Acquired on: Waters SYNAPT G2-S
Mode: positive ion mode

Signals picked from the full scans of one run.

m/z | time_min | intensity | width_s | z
281.173 | 6.29 | 7.5e2 | 73 | -
157.101 | 6.29 | 6.4e2 | 56 | -
315.176 | 6.29 | 5.9e2 | 28 | -
323.182 | 6.29 | 5.8e2 | 33 | -
128.062 | 6.29 | 5.3e2 | 69 | -
221.116 | 6.29 | 5.2e2 | 53 | -
129.068 | 6.29 | 4.1e2 | 100 | -
275.200 | 6.29 | 4.1e2 | 53 | -
203.143 | 6.35 | 8.5e2 | 84 | -
213.164 | 6.35 | 7.4e2 | 20 | -
159.029 | 6.35 | 7.2e2 | 64 | -
183.116 | 6.35 | 7.0e2 | 40 | -
291.119 | 6.35 | 6.6e2 | 41 | -
239.163 | 6.35 | 6.3e2 | 68 | -
171.117 | 6.35 | 5.5e2 | 36 | -
141.069 | 6.35 | 4.9e2 | 36 | -
185.132 | 6.35 | 4.9e2 | 48 | -
507.254 | 6.43 | 9.7e2 | 40 | -
179.065 | 6.43 | 3.7e2 | 101 | -
227.142 | 6.43 | 3.0e2 | 28 | -
169.123 | 6.48 | 9.6e2 | 25 | -
299.236 | 6.48 | 8.8e2 | 41 | -
351.140 | 6.48 | 8.8e2 | 28 | -
363.179 | 6.48 | 8.4e2 | 45 | -
205.121 | 6.48 | 8.3e2 | 45 | -
273.183 | 6.48 | 8.1e2 | 15 | -
395.204 | 6.48 | 7.9e2 | 32 | -
369.145 | 6.48 | 7.3e2 | 28 | -
179.144 | 6.48 | 6.4e2 | 25 | -
316.156 | 6.48 | 6.2e2 | 28 | -
481.202 | 6.48 | 6.1e2 | 64 | -
409.184 | 6.48 | 5.7e2 | 53 | -
249.110 | 6.48 | 5.7e2 | 23 | -
163.111 | 6.48 | 5.4e2 | 45 | -
267.158 | 6.48 | 2.8e2 | 49 | -
163.075 | 6.56 | 9.7e2 | 16 | -
143.085 | 6.56 | 5.8e2 | 60 | -
295.224 | 6.56 | 5.3e2 | 40 | -
249.148 | 6.62 | 9.9e2 | 48 | -
249.184 | 6.62 | 9.7e2 | 45 | -
319.225 | 6.62 | 6.0e2 | 33 | -
425.177 | 6.62 | 5.1e2 | 20 | -
413.286 | 6.62 | 4.0e2 | 23 | -
215.143 | 6.62 | 3.7e2 | 49 | -
154.966 | 6.62 | 3.6e2 | 76 | -
207.138 | 6.68 | 3.4e2 | 68 | -
232.985 | 6.68 | 2.9e2 | 59 | -
193.123 | 6.76 | 7.4e2 | 20 | -
175.111 | 6.76 | 4.8e2 | 68 | -
166.084 | 6.76 | 4.5e2 | 36 | -
277.178 | 6.76 | 2.9e2 | 31 | -
589.297 | 6.82 | 9.8e2 | 25 | -
319.188 | 6.82 | 6.2e2 | 32 | -
275.126 | 6.90 | 1.0e3 | 28 | -
225.185 | 6.90 | 8.1e2 | 28 | -
369.151 | 6.90 | 7.7e2 | 28 | -
415.191 | 6.90 | 7.3e2 | 35 | -
207.174 | 6.90 | 7.0e2 | 31 | -
323.183 | 6.90 | 4.6e2 | 23 | -
401.215 | 6.90 | 4.5e2 | 44 | -
349.198 | 6.90 | 4.2e2 | 36 | -
289.179 | 6.90 | 3.7e2 | 36 | -
117.070 | 6.90 | 3.6e2 | 28 | -
114.971 | 6.90 | 2.9e2 | 44 | -
137.096 | 6.90 | 2.8e2 | 20 | -
305.245 | 6.95 | 7.0e2 | 28 | -
301.214 | 6.95 | 6.5e2 | 33 | -
379.209 | 7.03 | 8.9e2 | 12 | -
415.229 | 7.03 | 8.0e2 | 20 | -
163.148 | 7.03 | 7.4e2 | 33 | -
251.164 | 7.03 | 5.3e2 | 64 | -
115.055 | 7.03 | 4.6e2 | 20 | -
158.961 | 7.03 | 2.5e2 | 70 | -
277.142 | 7.03 | 2.2e2 | 24 | -
353.247 | 7.09 | 6.7e2 | 43 | -
303.230 | 7.09 | 3.2e2 | 44 | -
101.964 | 7.09 | 2.8e2 | 15 | -
259.094 | 7.09 | 2.8e2 | 15 | -
339.267 | 7.15 | 8.6e2 | 24 | -
123.055 | 7.15 | 1.5e2 | 39 | -
464.282 | 7.22 | 3.3e2 | 20 | -
193.129 | 7.22 | 2.4e2 | 56 | -
152.070 | 7.22 | 1.8e2 | 28 | -
293.172 | 7.22 | 1.5e2 | 67 | -
455.222 | 7.28 | 8.8e2 | 44 | -
393.223 | 7.28 | 2.8e2 | 16 | -
257.138 | 7.28 | 1.8e2 | 24 | -
108.961 | 7.28 | 1.6e2 | 49 | -
301.179 | 7.42 | 6.4e2 | 55 | -
267.194 | 7.42 | 3.4e2 | 35 | -
172.152 | 7.49 | 1.7e2 | 40 | -
493.274 | 7.55 | 6.7e2 | 19 | -
137.965 | 7.55 | 3.8e2 | 73 | -
187.128 | 7.55 | 2.9e2 | 22 | -
156.078 | 7.55 | 1.8e2 | 50 | -
125.071 | 7.55 | 1.5e2 | 28 | -
184.886 | 7.61 | 4.0e2 | 32 | -
245.152 | 7.61 | 1.7e2 | 55 | -
133.976 | 7.68 | 2.3e2 | 22 | -
166.084 | 7.73 | 2.5e2 | 23 | -
129.053 | 7.73 | 1.7e2 | 19 | -
233.079 | 7.73 | 1.6e2 | 32 | -
122.096 | 7.73 | 1.5e2 | 34 | -
134.060 | 7.81 | 3.0e2 | 35 | -
245.880 | 7.81 | 2.1e2 | 108 | -
225.912 | 7.81 | 2.0e2 | 25 | -
265.144 | 7.81 | 1.1e2 | 21 | -
194.118 | 7.87 | 3.4e2 | 79 | -
282.222 | 7.87 | 1.3e2 | 46 | -
110.061 | 7.89 | 2.3e2 | 47 | -
105.954 | 7.89 | 1.8e2 | 60 | -
249.182 | 7.96 | 5.0e2 | 23 | -
244.883 | 7.96 | 1.7e2 | 36 | -
108.068 | 8.02 | 4.3e2 | 71 | -
101.965 | 8.02 | 3.8e2 | 112 | -
331.208 | 8.02 | 1.3e2 | 41 | -
149.060 | 8.07 | 3.7e2 | 20 | -
215.887 | 8.07 | 3.6e2 | 35 | -
107.061 | 8.07 | 3.2e2 | 27 | -
144.982 | 8.07 | 2.6e2 | 73 | -
213.112 | 8.07 | 1.9e2 | 28 | -
257.133 | 8.07 | 1.5e2 | 32 | -
286.310 | 8.14 | 3.5e2 | 17 | -
157.084 | 8.14 | 1.9e2 | 81 | -
147.954 | 8.14 | 1.6e2 | 19 | -
124.965 | 8.18 | 9.9e2 | 107 | -
140.994 | 8.18 | 5.8e2 | 77 | -
375.212 | 8.18 | 3.2e2 | 11 | -
104.954 | 8.18 | 1.0e2 | 9 | -
175.134 | 8.19 | 3.7e2 | 15 | -
165.991 | 8.19 | 3.1e2 | 79 | -
116.972 | 8.19 | 2.9e2 | 36 | -
142.987 | 8.19 | 2.5e2 | 28 | -
367.245 | 8.19 | 2.2e2 | 9 | -
259.170 | 8.19 | 1.3e2 | 21 | -
195.087 | 8.19 | 1.1e2 | 28 | -
126.960 | 8.20 | 4.1e2 | 104 | -
295.225 | 8.20 | 3.2e2 | 21 | -
261.128 | 8.20 | 2.1e2 | 22 | -
102.508 | 8.20 | 1.6e2 | 33 | -
140.962 | 8.21 | 4.4e2 | 60 | -
140.976 | 8.21 | 2.0e2 | 26 | -
241.177 | 8.25 | 5.7e2 | 10 | -
145.980 | 8.25 | 2.3e2 | 46 | -
436.342 | 8.31 | 6.0e2 | 22 | 1
332.326 | 8.31 | 2.2e2 | 18 | -
239.090 | 8.31 | 1.8e2 | 14 | -
256.916 | 8.31 | 1.3e2 | 29 | -
110.071 | 8.37 | 3.1e2 | 17 | -
193.132 | 8.37 | 2.0e2 | 36 | -
287.100 | 8.37 | 1.9e2 | 23 | -
117.960 | 8.43 | 8.3e2 | 104 | -
243.884 | 8.43 | 5.7e2 | 51 | -
145.954 | 8.43 | 5.6e2 | 145 | -
102.955 | 8.43 | 4.4e2 | 76 | -
119.957 | 8.43 | 1.4e2 | 54 | -
263.197 | 8.49 | 5.0e2 | 16 | -
126.961 | 8.57 | 3.8e2 | 46 | -
138.981 | 8.57 | 2.5e2 | 49 | -
261.132 | 8.57 | 1.0e2 | 19 | -
335.218 | 8.62 | 6.1e2 | 11 | -
105.034 | 8.62 | 5.8e2 | 11 | -
133.975 | 8.62 | 5.4e2 | 72 | -
215.889 | 8.62 | 4.7e2 | 57 | -
101.510 | 8.62 | 3.7e2 | 96 | -
590.391 | 8.68 | 7.4e2 | 16 | -
579.347 | 8.68 | 6.5e2 | 20 | -
133.085 | 8.68 | 4.1e2 | 23 | -
135.970 | 8.68 | 2.9e2 | 45 | -
577.365 | 8.76 | 8.5e2 | 20 | -
277.214 | 8.76 | 6.5e2 | 24 | -
100.014 | 8.76 | 2.8e2 | 39 | -
508.379 | 8.76 | 2.8e2 | 36 | -
142.990 | 8.76 | 2.7e2 | 43 | -
617.392 | 8.82 | 6.1e2 | 24 | -
182.961 | 8.82 | 2.7e2 | 64 | -
142.985 | 8.82 | 2.5e2 | 55 | -
140.093 | 8.82 | 1.6e2 | 44 | -
559.315 | 8.90 | 4.8e2 | 28 | -
239.089 | 8.90 | 2.6e2 | 36 | -
722.501 | 8.95 | 8.6e2 | 23 | -
143.981 | 8.95 | 3.9e2 | 64 | -
228.232 | 9.03 | 6.6e2 | 31 | -
550.429 | 9.09 | 7.8e2 | 23 | -
350.265 | 9.09 | 7.5e2 | 23 | -
291.229 | 9.09 | 3.2e2 | 36 | -
313.213 | 9.22 | 6.5e2 | 36 | -
570.453 | 9.22 | 6.4e2 | 16 | -
575.409 | 9.22 | 4.1e2 | 20 | -
305.245 | 9.22 | 3.1e2 | 28 | -
526.428 | 9.28 | 7.9e2 | 33 | -
134.072 | 9.28 | 4.9e2 | 23 | -
438.377 | 9.28 | 3.6e2 | 16 | -
677.477 | 9.28 | 3.0e2 | 16 | -
357.239 | 9.36 | 7.8e2 | 16 | -
421.350 | 9.36 | 5.5e2 | 23 | -
622.466 | 9.36 | 3.9e2 | 24 | -
152.023 | 9.36 | 2.9e2 | 44 | -
230.139 | 9.36 | 1.9e2 | 23 | -
174.090 | 9.42 | 7.2e2 | 150 | -
